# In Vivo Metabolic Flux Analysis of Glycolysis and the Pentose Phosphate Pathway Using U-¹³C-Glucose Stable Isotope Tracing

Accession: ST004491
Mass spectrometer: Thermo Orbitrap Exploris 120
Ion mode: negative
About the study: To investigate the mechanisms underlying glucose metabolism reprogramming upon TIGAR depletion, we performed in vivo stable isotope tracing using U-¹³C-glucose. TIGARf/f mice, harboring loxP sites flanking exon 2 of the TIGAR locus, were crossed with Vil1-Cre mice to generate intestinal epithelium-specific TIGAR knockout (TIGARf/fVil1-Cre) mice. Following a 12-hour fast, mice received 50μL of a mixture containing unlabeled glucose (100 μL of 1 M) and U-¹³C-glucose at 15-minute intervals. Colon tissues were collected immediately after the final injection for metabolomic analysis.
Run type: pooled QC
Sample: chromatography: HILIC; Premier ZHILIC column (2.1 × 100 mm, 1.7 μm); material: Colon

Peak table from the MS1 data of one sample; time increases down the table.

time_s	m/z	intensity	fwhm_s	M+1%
128	112.9857	1.9e5	5	3
129	80.9168	6.7e4	2	-
129	101.0608	5.8e4	9	-
129	100.0040	3.6e4	4	-
129	119.9468	2.9e4	1	-
130	74.0247	7.8e4	13	-
130	78.9189	6.8e4	8	-
130	80.9168	6.8e4	4	-
130	140.9863	4.3e4	4	-
130	70.0298	1.9e4	8	-
130	111.0200	1.3e5	7	-
130	114.0560	4.8e4	3	-
130	155.0461	4.5e4	4	8
130	111.0564	4.3e4	3	-
131	136.8916	1.4e5	3	-
131	144.8663	8.1e4	2	-
131	98.9490	4.9e4	4	-
131	76.9700	3.9e4	12	-
131	127.0401	2.5e5	4	7
131	73.0295	2.3e5	6	-
131	85.0295	1.8e5	7	-
131	122.9757	1.2e5	20	-
131	119.9470	7.8e4	3	-
131	99.0087	6.6e4	10	-
131	109.0295	6.2e4	3	7
131	129.0557	5.9e4	7	-
131	87.0087	5.6e4	4	-
131	114.9341	4.7e4	6	-
131	99.0451	4.4e4	4	8
131	124.0073	3.1e4	3	-
131	81.0345	3.1e4	4	-
131	70.0298	3.0e4	2	-
131	159.0298	2.3e4	3	-
131	148.0073	2.0e4	3	-
131	116.9316	1.9e4	2	-
132	119.0170	1.9e5	21	-
132	94.9806	1.3e5	8	-
132	101.0244	1.0e5	4	-
132	132.8678	2.9e4	7	-
132	118.9269	2.7e4	7	-
132	133.0505	2.1e4	3	-
132	134.8652	2.1e4	7	-
132	115.0149	6.4e4	2	-
132	98.0248	4.5e4	4	-
132	154.9474	1.9e4	27	-
133	112.0404	8.7e4	3	6
133	71.0139	1.3e5	4	-
133	115.0149	9.4e4	2	-
133	126.0309	5.6e4	13	-
133	80.9168	4.7e4	2	-
133	99.9257	3.8e4	7	-
133	110.0360	2.4e4	6	-
134	112.9857	1.7e5	4	-
134	119.9470	5.7e4	2	-
134	98.9490	5.0e4	9	-
134	112.9225	4.0e4	6	-
135	88.0404	1.3e5	10	-
135	87.0451	5.1e4	2	-
135	115.9207	2.7e4	3	-
136	108.0315	4.0e4	3	-
136	98.0248	3.9e4	6	-
136	144.0455	2.0e4	8	-
136	96.0203	1.8e5	3	-
136	79.9573	2.0e4	15	-
137	117.0557	6.9e4	2	-
137	100.9336	3.1e4	5	-
137	136.8917	2.5e5	12	-
137	119.0236	6.7e4	2	-
137	132.9002	4.6e4	15	-
137	115.9207	3.7e4	3	-
138	142.9986	1.3e5	2	-
138	114.0308	7.3e4	1	-
138	135.0424	1.7e5	9	-
138	121.0156	1.3e5	12	-
138	145.0268	1.3e5	8	-
138	131.0713	1.2e5	4	8
138	104.0128	9.5e4	3	-
138	80.9168	6.1e4	4	-
138	108.0315	4.6e4	4	-
138	92.0254	4.0e4	10	8
138	122.0346	2.9e4	7	-
138	120.0127	2.2e4	3	-
138	97.0043	2.4e5	1	6
138	94.9807	2.4e5	2	-
138	73.0295	1.7e5	2	-
138	96.0203	1.6e5	7	-
138	99.9258	5.5e4	5	-
139	80.0016	1.5e5	5	-
139	117.9287	1.1e5	19	-
139	109.0158	6.9e4	4	-
139	78.9189	6.7e4	8	-
139	124.0072	2.1e4	5	-
139	94.9808	1.9e5	4	-
139	101.0608	4.7e4	8	-
139	112.9225	4.1e4	10	-
140	111.0200	2.7e5	7	-
140	73.0295	1.6e5	2	-
140	140.0102	1.2e5	3	-
140	84.9907	1.1e5	7	-
140	100.9880	5.4e4	1	-
140	126.9050	4.1e4	19	-
140	155.0099	3.5e4	3	-
140	112.9856	1.3e5	4	-
140	114.9341	5.2e4	5	-
140	112.9226	3.9e4	5	-
140	127.9988	3.1e4	2	-
140	118.9269	2.8e4	6	-
140	116.9307	2.1e4	1	-
141	142.9986	1.2e5	2	-
141	100.9880	1.0e5	3	3
141	80.9168	6.5e4	8	-
141	127.9989	4.4e4	3	-
142	112.0516	2.7e5	5	-
142	98.9490	5.3e4	6	-
143	142.9985	1.3e5	2	-
143	119.9470	7.3e4	10	-
143	74.0247	7.2e4	2	4
143	92.0131	3.3e4	3	-
143	92.9280	2.5e4	6	-
144	121.9440	3.1e4	6	-
144	75.0087	2.8e4	4	-
144	94.9250	2.0e4	6	-
144	142.0203	2.8e4	74	-
145	136.8917	1.8e5	6	-
145	96.0203	1.1e5	2	-
145	111.0200	1.2e5	3	-
146	74.0247	7.7e4	5	-
146	116.0717	6.6e4	4	-
146	143.0462	2.2e4	4	-
146	73.0295	2.1e5	5	-
146	101.0608	5.0e4	5	-
146	157.0870	2.8e4	5	-
147	99.0087	1.8e5	4	5
147	145.0506	1.5e5	3	8
147	126.0309	6.6e4	7	-
147	127.0401	3.4e4	4	-
147	142.9986	1.6e5	8	-
147	101.0244	1.4e5	5	5
147	118.0159	1.1e5	4	-
147	83.0138	1.1e5	5	4
147	108.0315	4.9e4	8	-
147	98.0248	3.8e4	12	-
148	73.0295	2.0e5	3	-
148	121.0156	1.6e5	4	-
148	84.9906	1.5e5	2	-
148	112.9856	1.4e5	4	-
148	111.0200	1.3e5	3	-
148	102.0560	4.4e4	5	-
148	75.0087	4.0e4	16	-
148	124.0073	2.2e4	13	-
148	88.0404	1.5e5	10	-
148	112.9992	6.7e4	13	-
148	80.9651	5.7e4	2	-
148	122.0345	3.9e4	3	-
148	112.9225	4.4e4	6	-
149	153.0017	2.0e5	3	-
149	104.0128	1.9e5	3	-
149	80.9651	9.2e4	3	-
149	82.0289	5.2e4	2	-
149	94.0176	1.9e4	5	-
149	118.0159	2.1e5	5	4
149	109.0155	1.7e5	3	4
149	94.9806	7.3e4	9	-
149	106.0285	7.1e4	5	-
149	119.0364	5.7e4	4	-
149	103.0175	4.5e4	3	-
149	131.0236	4.4e4	6	-
149	107.0125	4.3e4	3	-
149	133.0394	4.1e4	4	-
149	145.0395	3.7e4	5	-
149	122.0232	3.6e4	6	-
149	143.9156	2.9e4	22	-
149	142.0160	2.5e4	5	-
149	94.0046	2.5e4	4	-
149	82.0172	2.1e4	5	-
149	93.9731	2.0e4	3	-
149	138.0298	1.9e4	4	-
150	121.0156	2.6e5	4	5
150	84.9906	2.3e5	5	-
150	146.9659	2.2e5	2	-
150	109.0156	1.5e5	3	5
150	92.0128	1.1e5	5	-
150	108.0315	9.3e4	3	-
150	116.0717	7.7e4	3	-
150	112.9993	6.9e4	3	-
150	99.9257	5.7e4	3	-
150	122.0345	5.4e4	2	-
150	156.0192	2.4e4	4	-
150	95.0363	2.4e4	6	-
150	83.0124	2.2e4	4	-
150	130.0284	2.1e4	4	-
150	135.8948	1.2e5	5	-
150	112.0152	1.1e5	4	-
150	129.0386	8.8e4	4	11
150	100.0404	8.7e4	4	-
150	99.0087	7.6e4	2	-
150	92.0254	6.3e4	5	-
150	114.0560	4.8e4	5	-
150	111.0312	2.5e4	6	-
151	104.0128	2.0e5	4	-
